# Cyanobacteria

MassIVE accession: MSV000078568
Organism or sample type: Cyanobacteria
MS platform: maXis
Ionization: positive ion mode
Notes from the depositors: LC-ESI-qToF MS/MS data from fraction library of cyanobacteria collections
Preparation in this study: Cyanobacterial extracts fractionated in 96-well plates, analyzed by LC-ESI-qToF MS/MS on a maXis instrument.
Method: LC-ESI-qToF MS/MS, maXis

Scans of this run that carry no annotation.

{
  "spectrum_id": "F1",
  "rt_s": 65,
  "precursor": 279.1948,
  "mz_array": [279.192, 277.171, 241.986, 239.005, 236.889, 222.159, 221.948, 218.972, 209.084, 209.051, 208.950, 188.998, 180.989, 162.975, 162.130, 152.053, 141.090, 137.132, 137.002, 136.967, 127.038, 109.097],
  "intensity_array": [1000, 142, 100, 87, 96, 106, 91, 89, 102, 146, 79, 87, 134, 104, 130, 91, 120, 81, 128, 85, 118, 85]
}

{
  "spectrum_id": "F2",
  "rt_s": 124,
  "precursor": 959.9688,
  "mz_array": [959.969, 947.145, 909.824, 879.985, 858.550, 854.378, 833.996, 800.114, 735.166, 507.749, 441.298, 294.129],
  "intensity_array": [1000, 61, 129, 80, 82, 65, 69, 69, 92, 71, 55, 92]
}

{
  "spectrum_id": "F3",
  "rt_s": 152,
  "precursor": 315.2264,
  "mz_array": [315.225, 313.211, 313.180, 305.744, 295.759, 295.191, 279.089, 277.220, 266.945, 256.125, 240.113, 236.929, 235.134, 228.125, 216.942, 212.892, 182.906, 177.008, 162.977, 158.965, 149.060, 120.055],
  "intensity_array": [1000, 263, 58, 90, 91, 59, 59, 66, 55, 73, 59, 76, 56, 59, 73, 56, 58, 58, 65, 69, 62, 58]
}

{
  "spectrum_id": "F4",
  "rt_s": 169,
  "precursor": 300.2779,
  "mz_array": [300.277, 298.309, 298.124, 293.082, 277.064, 273.047, 265.192, 263.729, 262.153, 261.018, 260.038, 257.254, 240.985, 235.169, 223.945, 223.123, 223.064, 207.161, 162.974, 151.108, 140.142, 133.063],
  "intensity_array": [1000, 66, 60, 55, 54, 72, 66, 59, 56, 53, 52, 112, 94, 79, 52, 64, 54, 54, 102, 55, 53, 65]
}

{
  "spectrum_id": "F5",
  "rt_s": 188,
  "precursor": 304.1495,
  "mz_array": [291.109, 287.180, 270.187, 257.947, 229.064, 225.102, 197.195, 184.069, 183.059, 166.069, 158.089, 157.080, 146.100, 142.047, 141.059, 140.054, 126.028, 125.036, 122.095, 116.071, 105.075, 99.014],
  "intensity_array": [76, 77, 98, 87, 114, 92, 103, 85, 300, 81, 79, 831, 76, 155, 94, 1000, 83, 94, 131, 88, 103, 74]
}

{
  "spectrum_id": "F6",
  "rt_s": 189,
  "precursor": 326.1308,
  "mz_array": [326.129, 295.290, 294.273, 289.186, 289.116, 285.276, 279.232, 269.106, 265.105, 251.126, 248.123, 216.134, 201.088, 185.087, 170.024, 168.109, 162.975, 157.066, 156.110, 149.099, 143.081, 139.120],
  "intensity_array": [1000, 77, 76, 72, 82, 129, 74, 81, 84, 77, 76, 79, 79, 81, 92, 81, 77, 74, 90, 84, 74, 159]
}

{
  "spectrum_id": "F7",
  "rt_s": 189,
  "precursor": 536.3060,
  "mz_array": [536.298, 500.229, 493.181, 413.944, 404.699, 374.234, 373.239, 372.236, 371.095, 364.199, 362.079, 331.190, 315.226, 302.800, 259.147, 243.139, 194.102, 178.072, 148.123, 140.050, 116.054, 105.065],
  "intensity_array": [77, 59, 66, 61, 71, 89, 351, 1000, 62, 63, 103, 65, 59, 61, 70, 71, 65, 65, 61, 66, 66, 110]
}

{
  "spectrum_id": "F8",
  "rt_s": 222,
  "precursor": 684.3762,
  "mz_array": [684.372, 681.435, 655.083, 615.024, 595.960, 590.148, 527.130, 505.275, 493.292, 448.257, 431.089, 421.065, 404.225, 397.184, 387.204, 363.200, 326.938, 316.163, 301.182, 297.089, 283.180, 226.954],
  "intensity_array": [1000, 37, 25, 25, 27, 25, 25, 24, 26, 24, 25, 26, 24, 57, 52, 29, 23, 50, 25, 29, 24, 56]
}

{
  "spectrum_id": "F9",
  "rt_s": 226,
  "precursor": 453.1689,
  "mz_array": [453.167, 451.068, 450.218, 440.879, 424.182, 422.295, 416.073, 415.204, 415.084, 405.180, 377.110, 373.153, 354.192, 334.284, 327.190, 298.139, 269.857, 264.130, 235.140, 201.076, 165.111, 92.893],
  "intensity_array": [1000, 83, 53, 32, 30, 28, 27, 31, 135, 28, 35, 27, 32, 28, 35, 29, 27, 29, 32, 31, 29, 34]
}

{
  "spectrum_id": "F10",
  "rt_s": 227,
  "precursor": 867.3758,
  "mz_array": [841.710, 823.905, 795.331, 753.688, 626.344, 605.094, 581.108, 455.171, 454.172, 453.169, 439.188, 438.200, 437.191, 424.891, 417.060, 415.083, 392.872, 337.186, 310.253, 303.122, 226.958, 123.114],
  "intensity_array": [47, 53, 58, 42, 43, 47, 46, 45, 261, 1000, 70, 146, 862, 37, 53, 42, 45, 45, 44, 58, 47, 50]
}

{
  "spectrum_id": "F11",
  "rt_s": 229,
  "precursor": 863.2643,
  "mz_array": [757.244, 750.403, 700.851, 579.148, 542.758, 485.271, 455.151, 454.166, 453.167, 453.027, 451.093, 449.211, 439.196, 438.197, 437.355, 437.194, 426.794, 421.004, 321.180, 309.984, 299.185, 293.232],
  "intensity_array": [46, 58, 54, 45, 46, 52, 48, 140, 717, 51, 56, 48, 78, 242, 45, 1000, 48, 44, 50, 56, 46, 46]
}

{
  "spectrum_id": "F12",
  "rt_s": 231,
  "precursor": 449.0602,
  "mz_array": [449.062, 447.286, 447.175, 444.846, 436.116, 417.064, 415.083, 414.084, 413.080, 378.107, 377.106, 372.208, 369.268, 352.901, 327.193, 301.102, 258.961, 218.866, 162.978, 155.073, 124.085, 109.103],
  "intensity_array": [396, 516, 358, 296, 314, 428, 1000, 585, 736, 321, 648, 358, 340, 333, 327, 302, 333, 340, 283, 277, 283, 277]
}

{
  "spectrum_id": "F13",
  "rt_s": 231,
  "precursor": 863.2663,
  "mz_array": [796.213, 523.367, 455.169, 454.172, 453.167, 451.994, 451.249, 445.240, 440.211, 439.199, 438.199, 437.193, 436.943, 394.167, 363.194, 357.831, 230.256],
  "intensity_array": [33, 31, 58, 181, 991, 34, 31, 33, 31, 123, 285, 1000, 39, 35, 34, 34, 36]
}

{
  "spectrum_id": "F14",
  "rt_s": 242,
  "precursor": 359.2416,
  "mz_array": [359.240, 357.197, 342.241, 335.081, 321.148, 317.914, 315.845, 313.135, 303.140, 301.130, 299.113, 288.925, 284.042, 281.916, 281.078, 269.080, 246.956, 242.147, 191.904, 140.913, 122.098, 112.115],
  "intensity_array": [1000, 166, 85, 83, 83, 90, 92, 121, 90, 85, 79, 130, 100, 77, 77, 81, 81, 92, 85, 79, 98, 81]
}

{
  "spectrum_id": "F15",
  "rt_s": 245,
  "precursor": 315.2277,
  "mz_array": [315.227, 313.330, 313.212, 299.192, 281.248, 277.207, 277.018, 268.264, 265.264, 258.100, 243.123, 240.110, 239.164, 239.112, 237.113, 235.000, 230.963, 208.171, 208.096, 192.890, 170.921, 91.059],
  "intensity_array": [1000, 46, 94, 49, 47, 52, 47, 53, 66, 111, 58, 49, 58, 49, 48, 56, 59, 53, 48, 52, 46, 82]
}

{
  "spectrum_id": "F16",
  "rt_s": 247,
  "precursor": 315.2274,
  "mz_array": [315.225, 313.209, 313.166, 306.754, 294.890, 286.920, 276.201, 275.830, 274.925, 256.256, 255.231, 248.877, 246.993, 238.983, 237.144, 237.033, 232.927, 214.915, 179.178, 152.073, 140.054, 99.008],
  "intensity_array": [1000, 116, 80, 90, 78, 104, 97, 74, 76, 76, 88, 80, 80, 73, 76, 78, 76, 85, 99, 92, 85, 71]
}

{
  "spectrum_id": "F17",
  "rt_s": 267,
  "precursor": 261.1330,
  "mz_array": [261.132, 259.280, 259.116, 258.276, 236.938, 220.932, 217.050, 201.983, 201.949, 194.038, 187.061, 184.067, 183.072, 175.112, 162.006, 160.913, 156.977, 147.098, 130.084, 130.055, 111.056, 104.094],
  "intensity_array": [1000, 78, 55, 68, 70, 78, 75, 65, 63, 80, 67, 58, 97, 62, 68, 85, 72, 75, 80, 73, 107, 80]
}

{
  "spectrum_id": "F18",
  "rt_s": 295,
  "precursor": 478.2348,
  "mz_array": [478.234, 476.515, 476.351, 451.148, 442.260, 429.685, 424.962, 372.204, 363.265, 363.198, 332.957, 289.299, 288.098, 273.064, 251.185, 250.182, 203.125, 196.165, 196.137, 152.944, 139.100, 114.088],
  "intensity_array": [1000, 13, 125, 12, 12, 14, 13, 11, 22, 12, 16, 14, 16, 17, 43, 81, 13, 12, 23, 12, 11, 13]
}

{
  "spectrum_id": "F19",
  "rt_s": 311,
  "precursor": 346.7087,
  "mz_array": [346.705, 345.169, 331.683, 327.099, 323.202, 319.090, 318.155, 317.662, 307.141, 301.178, 291.153, 273.172, 253.174, 242.137, 232.144, 219.102, 216.095, 188.096, 180.991, 175.043, 150.131, 96.062],
  "intensity_array": [1000, 70, 70, 63, 73, 63, 64, 75, 63, 67, 75, 74, 90, 70, 87, 64, 68, 90, 65, 63, 70, 68]
}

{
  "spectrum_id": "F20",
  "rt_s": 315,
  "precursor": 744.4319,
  "mz_array": [710.404, 702.158, 695.408, 692.377, 678.444, 677.444, 676.656, 676.439, 663.597, 663.028, 605.016, 510.767, 478.264, 475.157, 427.287, 427.246, 401.223, 354.721, 337.168, 320.902, 290.118, 270.989],
  "intensity_array": [71, 71, 85, 74, 163, 508, 78, 1000, 73, 71, 80, 85, 78, 71, 69, 69, 69, 85, 74, 87, 85, 101]
}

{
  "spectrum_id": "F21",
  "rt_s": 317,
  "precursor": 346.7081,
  "mz_array": [346.706, 325.687, 318.717, 304.156, 303.164, 294.174, 289.154, 265.152, 256.100, 254.144, 254.112, 252.130, 250.178, 244.158, 219.105, 201.099, 195.113, 189.108, 183.100, 154.100, 135.170, 130.068],
  "intensity_array": [1000, 17, 16, 16, 29, 16, 34, 27, 18, 16, 20, 16, 23, 16, 17, 18, 16, 19, 15, 17, 16, 17]
}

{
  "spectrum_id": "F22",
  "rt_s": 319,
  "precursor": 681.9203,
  "mz_array": [679.663, 679.449, 678.446, 677.446, 676.439, 676.289, 663.386, 624.597, 605.079, 566.150, 538.578, 505.254, 495.128, 467.173, 392.248, 389.235, 374.264, 355.182, 354.692, 250.188, 176.915],
  "intensity_array": [33, 371, 1000, 142, 30, 51, 36, 33, 33, 44, 31, 33, 33, 39, 42, 41, 37, 34, 60, 36, 36]
}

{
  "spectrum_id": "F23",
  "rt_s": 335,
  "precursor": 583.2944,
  "mz_array": [583.291, 581.360, 563.610, 551.369, 522.784, 510.246, 482.976, 481.141, 471.179, 432.830, 418.903, 418.020, 410.179, 403.243, 362.939, 335.198, 288.101, 286.903, 266.900, 233.185, 224.169, 214.114],
  "intensity_array": [1000, 93, 59, 78, 66, 63, 63, 61, 66, 61, 53, 61, 55, 60, 74, 63, 53, 61, 61, 52, 60, 67]
}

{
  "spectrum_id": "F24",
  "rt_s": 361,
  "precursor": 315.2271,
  "mz_array": [315.224, 313.275, 313.206, 313.166, 311.178, 309.132, 300.191, 291.965, 286.913, 265.250, 264.188, 256.906, 254.981, 252.209, 238.223, 235.216, 233.191, 205.018, 195.116, 158.973, 148.002, 122.981],
  "intensity_array": [1000, 77, 279, 73, 110, 75, 104, 71, 96, 87, 83, 85, 125, 85, 92, 73, 77, 92, 94, 85, 98, 81]
}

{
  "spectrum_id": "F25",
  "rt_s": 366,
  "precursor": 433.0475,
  "mz_array": [433.045, 431.048, 399.069, 397.069, 396.076, 395.070, 374.176, 347.738, 340.355, 331.161, 321.078, 288.916, 287.119, 286.104, 285.102, 263.123, 226.949, 220.935, 147.117, 146.067, 141.057, 140.054],
  "intensity_array": [887, 1000, 146, 277, 105, 520, 61, 66, 67, 67, 61, 63, 78, 60, 272, 126, 132, 88, 86, 70, 67, 98]
}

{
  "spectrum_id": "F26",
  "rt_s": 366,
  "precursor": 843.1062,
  "mz_array": [843.111, 772.905, 570.853, 518.651, 437.210, 436.047, 435.043, 434.050, 433.044, 432.051, 431.046, 401.052, 397.071, 396.086, 395.070, 321.077, 313.272, 288.923, 285.100, 270.973, 263.119, 179.874],
  "intensity_array": [94, 90, 96, 96, 98, 166, 707, 327, 1000, 176, 992, 88, 303, 115, 493, 94, 88, 110, 286, 102, 143, 90]
}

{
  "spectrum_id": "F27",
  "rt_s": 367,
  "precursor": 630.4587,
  "mz_array": [630.453, 628.313, 627.354, 613.264, 606.407, 595.775, 558.298, 476.764, 418.291, 384.803, 380.256, 335.274, 286.974, 245.129, 226.954, 224.127, 216.134, 191.081, 158.961, 131.069],
  "intensity_array": [1000, 46, 75, 40, 44, 53, 55, 41, 42, 41, 42, 51, 57, 48, 51, 40, 47, 49, 34, 48]
}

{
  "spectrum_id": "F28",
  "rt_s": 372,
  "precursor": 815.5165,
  "mz_array": [815.511, 813.189, 812.557, 811.561, 759.222, 741.233, 736.132, 729.989, 713.260, 675.229, 664.828, 457.856, 455.313, 449.045, 426.872, 362.234, 355.111, 340.256, 307.201, 292.197, 209.122, 177.103],
  "intensity_array": [1000, 92, 107, 81, 109, 86, 100, 111, 83, 106, 83, 83, 84, 84, 79, 84, 81, 84, 81, 96, 100, 86]
}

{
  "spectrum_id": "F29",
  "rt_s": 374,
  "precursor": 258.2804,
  "mz_array": [258.278, 256.300, 256.263, 256.147, 256.090, 241.271, 239.987, 205.110, 205.084, 191.973, 189.162, 172.049, 161.133, 151.110, 151.074, 137.095, 135.114, 134.098, 117.086, 111.114, 101.000],
  "intensity_array": [1000, 157, 163, 91, 82, 80, 74, 97, 83, 93, 62, 80, 70, 97, 72, 85, 91, 105, 93, 76, 70]
}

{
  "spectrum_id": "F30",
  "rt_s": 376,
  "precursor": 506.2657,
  "mz_array": [506.266, 496.795, 486.340, 481.220, 472.883, 468.465, 433.249, 429.846, 425.048, 371.958, 346.067, 344.846, 331.100, 280.181, 259.080, 223.091, 192.101, 164.105, 150.094, 136.113, 117.088, 107.088],
  "intensity_array": [1000, 29, 30, 36, 38, 36, 36, 29, 31, 32, 30, 28, 36, 31, 32, 34, 49, 29, 38, 37, 33, 30]
}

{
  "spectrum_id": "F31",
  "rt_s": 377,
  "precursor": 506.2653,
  "mz_array": [506.264, 504.276, 496.307, 486.043, 479.745, 467.815, 437.139, 434.254, 433.087, 414.864, 399.324, 398.259, 333.215, 231.090, 192.103, 179.106, 166.087, 164.108, 159.068, 158.968, 156.063, 138.083],
  "intensity_array": [1000, 27, 26, 23, 25, 28, 25, 22, 26, 22, 25, 36, 32, 25, 58, 26, 44, 61, 25, 28, 25, 28]
}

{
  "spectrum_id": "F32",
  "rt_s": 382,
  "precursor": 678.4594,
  "mz_array": [678.455, 676.468, 661.451, 623.782, 616.294, 609.824, 591.838, 551.402, 532.343, 523.212, 427.269, 419.319, 383.196, 355.182, 344.975, 329.180, 292.241, 283.137, 269.969, 247.202, 226.952, 86.964],
  "intensity_array": [1000, 21, 22, 20, 21, 20, 20, 21, 27, 22, 32, 21, 20, 20, 21, 21, 21, 24, 28, 21, 27, 20]
}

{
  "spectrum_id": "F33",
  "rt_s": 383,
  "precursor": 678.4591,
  "mz_array": [678.457, 676.446, 676.409, 646.057, 591.376, 540.812, 537.923, 473.350, 436.340, 428.278, 427.266, 388.266, 362.924, 359.256, 335.304, 314.175, 309.203, 283.137, 277.204, 226.953, 221.128, 192.136],
  "intensity_array": [1000, 16, 10, 11, 11, 12, 11, 10, 11, 44, 23, 10, 14, 10, 11, 11, 11, 10, 11, 11, 11, 10]
}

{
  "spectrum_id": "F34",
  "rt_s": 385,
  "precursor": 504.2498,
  "mz_array": [504.250, 502.362, 502.249, 485.350, 433.315, 427.028, 424.183, 422.220, 418.875, 397.291, 366.154, 360.215, 354.151, 334.779, 293.137, 216.995, 216.930, 186.916, 172.099, 136.109, 133.085, 112.046],
  "intensity_array": [1000, 160, 168, 197, 197, 193, 176, 180, 172, 193, 156, 164, 193, 184, 156, 168, 188, 152, 205, 193, 176, 213]
}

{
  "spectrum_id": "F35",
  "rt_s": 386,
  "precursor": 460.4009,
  "mz_array": [460.403, 446.804, 443.340, 434.920, 422.201, 397.035, 377.183, 377.073, 373.934, 335.158, 333.135, 315.185, 236.084, 217.156, 199.106, 195.069, 191.141, 188.034, 181.002, 179.008, 149.094, 121.065],
  "intensity_array": [1000, 407, 333, 370, 583, 509, 657, 324, 444, 380, 389, 787, 380, 398, 574, 324, 389, 324, 398, 463, 435, 787]
}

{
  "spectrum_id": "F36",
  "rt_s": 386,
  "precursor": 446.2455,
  "mz_array": [446.243, 443.335, 423.159, 419.189, 383.999, 377.170, 352.102, 347.709, 339.233, 335.140, 332.921, 301.182, 275.112, 264.130, 250.941, 245.179, 219.129, 203.026, 196.958, 158.968, 153.136, 129.062],
  "intensity_array": [1000, 52, 86, 52, 57, 57, 61, 61, 49, 54, 56, 57, 62, 65, 65, 51, 51, 54, 49, 54, 68, 61]
}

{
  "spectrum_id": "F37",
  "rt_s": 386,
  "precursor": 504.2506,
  "mz_array": [504.253, 502.306, 501.272, 485.340, 472.277, 462.184, 446.228, 444.078, 439.139, 432.085, 424.145, 412.929, 400.973, 365.926, 359.221, 301.171, 247.200, 243.116, 215.088, 200.090, 135.010, 127.038],
  "intensity_array": [1000, 69, 101, 131, 88, 104, 75, 112, 99, 95, 73, 65, 78, 80, 101, 93, 76, 75, 80, 90, 95, 73]
}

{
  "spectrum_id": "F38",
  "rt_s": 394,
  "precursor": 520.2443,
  "mz_array": [520.245, 517.372, 498.495, 493.165, 490.494, 489.987, 481.487, 477.125, 472.286, 460.317, 451.491, 450.835, 404.900, 323.253, 313.963, 313.910, 282.916, 234.909, 232.845, 232.124, 226.955, 158.953],
  "intensity_array": [1000, 17, 25, 17, 21, 18, 17, 17, 18, 18, 17, 18, 17, 19, 18, 21, 16, 19, 21, 18, 33, 17]
}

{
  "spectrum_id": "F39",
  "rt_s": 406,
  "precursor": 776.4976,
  "mz_array": [776.488, 774.345, 773.483, 772.482, 744.456, 706.098, 663.264, 660.699, 630.751, 625.384, 545.938, 527.327, 465.859, 458.350, 456.333, 438.047, 407.198, 357.131, 338.123, 288.916, 250.181, 158.966],
  "intensity_array": [1000, 62, 130, 76, 67, 69, 79, 72, 63, 65, 120, 93, 74, 81, 72, 67, 62, 76, 72, 60, 65, 93]
}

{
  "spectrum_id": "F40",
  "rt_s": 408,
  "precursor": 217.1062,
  "mz_array": [217.105, 215.126, 215.047, 192.995, 187.071, 181.123, 177.981, 160.137, 156.140, 153.084, 141.914, 140.108, 127.991, 123.138, 122.100],
  "intensity_array": [1000, 135, 66, 70, 69, 62, 65, 68, 50, 73, 58, 49, 49, 70, 54]
}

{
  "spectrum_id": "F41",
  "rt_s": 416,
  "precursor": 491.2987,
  "mz_array": [491.296, 489.347, 458.746, 456.269, 451.152, 442.189, 432.450, 401.172, 386.875, 382.791, 356.906, 354.878, 349.295, 328.231, 288.925, 283.982, 279.272, 262.081, 242.283, 239.186, 230.077, 213.087],
  "intensity_array": [1000, 89, 53, 54, 62, 89, 56, 56, 52, 56, 53, 59, 63, 53, 115, 63, 54, 56, 61, 53, 59, 65]
}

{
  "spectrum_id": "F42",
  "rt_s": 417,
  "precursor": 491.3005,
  "mz_array": [491.296, 489.325, 489.233, 474.412, 471.239, 459.258, 446.148, 412.165, 383.154, 371.122, 356.898, 350.170, 324.177, 297.151, 288.930, 239.122, 236.164, 222.943, 205.193, 198.088, 180.013, 108.058],
  "intensity_array": [1000, 80, 119, 65, 59, 86, 56, 53, 59, 61, 59, 74, 73, 76, 105, 83, 52, 61, 78, 76, 71, 71]
}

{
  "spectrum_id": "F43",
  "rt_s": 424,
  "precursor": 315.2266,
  "mz_array": [315.225, 313.207, 313.170, 295.102, 251.155, 249.253, 232.924, 230.884, 169.164, 160.079, 144.027, 127.150, 113.093],
  "intensity_array": [1000, 281, 67, 85, 67, 74, 67, 78, 79, 65, 67, 87, 69]
}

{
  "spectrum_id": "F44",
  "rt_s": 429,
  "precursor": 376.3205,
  "mz_array": [376.318, 374.268, 362.072, 359.260, 330.919, 323.145, 319.247, 312.329, 308.692, 307.204, 300.982, 260.890, 255.234, 228.092, 227.873, 220.936, 195.135, 184.135, 173.077, 151.096, 140.049, 128.959],
  "intensity_array": [1000, 39, 47, 40, 42, 44, 67, 48, 48, 38, 48, 61, 59, 49, 49, 56, 61, 38, 39, 39, 44, 49]
}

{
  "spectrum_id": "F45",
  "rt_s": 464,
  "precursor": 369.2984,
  "mz_array": [369.299, 367.290, 367.236, 367.156, 363.258, 351.270, 350.278, 341.223, 338.390, 311.208, 302.170, 301.183, 296.294, 295.092, 227.131, 221.939, 216.005, 187.061, 172.117],
  "intensity_array": [1000, 31, 122, 37, 34, 35, 34, 44, 38, 31, 44, 31, 32, 33, 35, 39, 48, 38, 49]
}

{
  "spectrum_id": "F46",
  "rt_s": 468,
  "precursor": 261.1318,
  "mz_array": [261.131, 259.304, 259.154, 259.115, 259.080, 258.280, 258.107, 202.094, 198.960, 192.136, 180.954, 135.006, 133.981],
  "intensity_array": [1000, 76, 60, 88, 285, 65, 67, 78, 74, 69, 88, 88, 65]
}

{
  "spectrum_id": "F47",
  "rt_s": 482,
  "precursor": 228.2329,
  "mz_array": [228.232, 226.065, 212.141, 210.220, 209.975, 195.121, 194.132, 186.959, 185.125, 184.962, 176.127, 163.945, 147.995, 145.015, 143.994, 128.954, 125.096, 117.938, 109.097, 105.940, 98.958, 98.095],
  "intensity_array": [1000, 33, 45, 45, 42, 46, 41, 32, 103, 35, 37, 32, 43, 31, 49, 38, 34, 37, 30, 53, 33, 40]
}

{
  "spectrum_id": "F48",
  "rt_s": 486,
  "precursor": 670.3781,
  "mz_array": [670.375, 668.432, 668.392, 667.400, 597.344, 596.339, 577.296, 574.812, 528.127, 502.155, 498.304, 486.868, 478.264, 476.258, 463.289, 421.235, 320.076, 317.212, 237.135, 229.140, 198.124, 158.971],
  "intensity_array": [1000, 81, 59, 92, 110, 91, 52, 49, 52, 66, 54, 51, 52, 72, 48, 104, 58, 58, 51, 49, 49, 70]
}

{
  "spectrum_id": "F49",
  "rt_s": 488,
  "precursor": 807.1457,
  "mz_array": [807.142, 805.139, 773.157, 772.174, 771.160, 770.166, 738.175, 737.180, 735.198, 734.192, 733.189, 713.218, 625.234, 623.220, 607.187, 574.225, 354.919, 260.096, 235.146, 226.948, 178.949, 141.057],
  "intensity_array": [1000, 396, 277, 116, 174, 104, 155, 178, 240, 199, 226, 112, 101, 108, 99, 149, 97, 130, 97, 222, 124, 106]
}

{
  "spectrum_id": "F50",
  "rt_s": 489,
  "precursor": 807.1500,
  "mz_array": [807.143, 805.146, 773.153, 772.172, 771.167, 770.170, 769.169, 739.203, 737.181, 736.191, 735.189, 734.199, 733.190, 697.209, 659.204, 496.227, 427.164, 399.127, 363.144, 301.175, 226.949, 134.089],
  "intensity_array": [1000, 779, 89, 100, 269, 98, 75, 53, 124, 124, 492, 60, 273, 73, 61, 53, 64, 101, 48, 48, 54, 50]
}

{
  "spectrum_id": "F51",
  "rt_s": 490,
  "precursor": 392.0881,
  "mz_array": [392.088, 390.285, 389.109, 377.096, 376.100, 375.098, 374.098, 358.108, 357.109, 356.110, 340.293, 336.070, 289.170, 279.070, 271.095, 264.134, 245.108, 217.078, 181.045, 141.056, 140.053, 119.093],
  "intensity_array": [215, 81, 97, 143, 579, 988, 781, 140, 444, 651, 90, 145, 81, 82, 87, 107, 86, 86, 89, 179, 1000, 92]
}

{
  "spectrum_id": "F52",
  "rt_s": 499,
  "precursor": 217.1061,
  "mz_array": [217.106, 215.127, 215.085, 199.057, 194.921, 173.100, 153.086, 133.040, 130.007, 118.085],
  "intensity_array": [1000, 183, 57, 49, 56, 53, 73, 76, 60, 63]
}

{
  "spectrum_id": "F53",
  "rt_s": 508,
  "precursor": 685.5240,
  "mz_array": [685.520, 683.431, 644.071, 591.726, 558.453, 545.367, 539.299, 517.406, 509.479, 503.306, 463.966, 444.137, 388.819, 375.101, 320.264, 315.909, 304.913, 288.920, 245.872, 243.130, 187.151, 158.968],
  "intensity_array": [1000, 335, 51, 43, 61, 50, 60, 40, 47, 41, 46, 44, 51, 48, 53, 53, 46, 51, 48, 51, 58, 52]
}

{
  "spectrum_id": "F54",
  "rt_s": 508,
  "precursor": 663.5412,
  "mz_array": [663.534, 661.375, 489.480, 488.472, 487.470, 470.463, 469.457, 452.458, 451.456, 434.443, 433.436, 415.428, 282.180, 266.968, 160.069, 141.076, 141.059, 128.958, 124.134, 123.117, 113.131, 95.104],
  "intensity_array": [129, 96, 119, 227, 1000, 135, 100, 172, 158, 100, 246, 275, 98, 117, 109, 102, 107, 102, 96, 188, 102, 102]
}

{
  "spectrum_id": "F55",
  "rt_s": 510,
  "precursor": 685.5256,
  "mz_array": [685.521, 683.429, 637.742, 506.822, 470.410, 467.006, 461.273, 456.307, 440.875, 424.905, 414.937, 414.909, 413.183, 404.255, 381.165, 369.138, 300.964, 288.172, 257.072, 226.947, 221.080, 157.087],
  "intensity_array": [1000, 226, 47, 54, 67, 48, 69, 48, 63, 57, 56, 50, 48, 50, 47, 47, 50, 63, 48, 93, 53, 61]
}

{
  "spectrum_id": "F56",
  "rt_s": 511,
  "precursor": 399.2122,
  "mz_array": [399.212, 397.342, 397.287, 397.239, 397.184, 396.244, 382.110, 355.257, 322.909, 317.067, 311.292, 277.174, 270.826, 265.964, 235.113, 215.067, 194.929, 156.143, 140.064, 133.091, 130.989, 129.987],
  "intensity_array": [1000, 65, 45, 45, 52, 48, 53, 47, 80, 47, 48, 48, 61, 52, 56, 60, 47, 61, 51, 53, 51, 51]
}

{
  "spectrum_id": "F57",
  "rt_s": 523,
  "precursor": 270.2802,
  "mz_array": [270.279, 260.016, 227.056, 224.097, 188.878, 161.133, 160.134, 140.108, 139.972, 135.003, 123.116, 62.955],
  "intensity_array": [1000, 33, 38, 43, 41, 48, 43, 37, 41, 74, 52, 36]
}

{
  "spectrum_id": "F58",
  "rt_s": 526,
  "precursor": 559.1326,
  "mz_array": [559.131, 557.423, 556.417, 556.315, 555.949, 538.481, 534.563, 457.387, 446.144, 424.897, 407.876, 358.773, 353.286, 301.204, 289.932, 288.924, 286.954, 284.042, 226.956, 223.103, 221.936, 216.922],
  "intensity_array": [1000, 59, 48, 65, 45, 49, 49, 45, 51, 62, 50, 47, 51, 50, 51, 117, 47, 48, 53, 53, 47, 46]
}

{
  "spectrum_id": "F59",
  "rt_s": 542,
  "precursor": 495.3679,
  "mz_array": [495.366, 484.172, 483.056, 463.778, 461.005, 457.116, 454.515, 436.998, 369.896, 362.934, 356.911, 356.237, 350.312, 341.061, 337.099, 328.202, 308.116, 294.939, 288.924, 226.951, 225.126, 208.967],
  "intensity_array": [1000, 19, 15, 20, 18, 16, 17, 15, 17, 32, 35, 16, 15, 15, 18, 18, 17, 20, 27, 77, 20, 17]
}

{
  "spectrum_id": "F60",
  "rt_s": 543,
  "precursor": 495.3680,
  "mz_array": [495.366, 492.328, 479.293, 475.522, 471.745, 469.789, 455.123, 435.776, 395.219, 362.928, 359.071, 347.182, 288.927, 276.840, 256.269, 243.121, 242.928, 226.950, 172.013, 158.962, 156.992, 135.117],
  "intensity_array": [1000, 24, 21, 29, 22, 23, 23, 35, 26, 44, 21, 26, 20, 23, 20, 21, 25, 25, 20, 75, 21, 28]
}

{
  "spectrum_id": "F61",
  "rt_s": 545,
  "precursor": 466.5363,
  "mz_array": [466.535, 464.777, 464.296, 463.779, 463.299, 463.288, 419.221, 394.203, 381.218, 332.914, 295.168, 280.985, 242.284, 214.257, 183.022, 132.995],
  "intensity_array": [1000, 71, 98, 71, 259, 47, 60, 70, 95, 63, 66, 58, 62, 71, 68, 70]
}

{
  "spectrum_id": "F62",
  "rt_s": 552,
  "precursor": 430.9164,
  "mz_array": [429.320, 429.180, 428.229, 415.261, 410.683, 397.116, 362.932, 362.185, 337.128, 314.866, 294.939, 293.174, 290.182, 265.971, 258.936, 226.954, 220.838, 203.048, 167.035, 158.963, 91.984, 82.892],
  "intensity_array": [110, 116, 82, 79, 73, 63, 115, 82, 74, 61, 71, 76, 74, 81, 97, 1000, 71, 63, 68, 141, 61, 71]
}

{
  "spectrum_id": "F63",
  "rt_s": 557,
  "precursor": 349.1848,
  "mz_array": [349.184, 347.223, 347.171, 347.132, 347.086, 346.230, 326.114, 318.163, 309.136, 306.002, 236.923, 236.862, 220.938, 218.175, 160.132, 147.009],
  "intensity_array": [1000, 68, 47, 35, 57, 55, 55, 48, 68, 68, 69, 46, 63, 52, 107, 65]
}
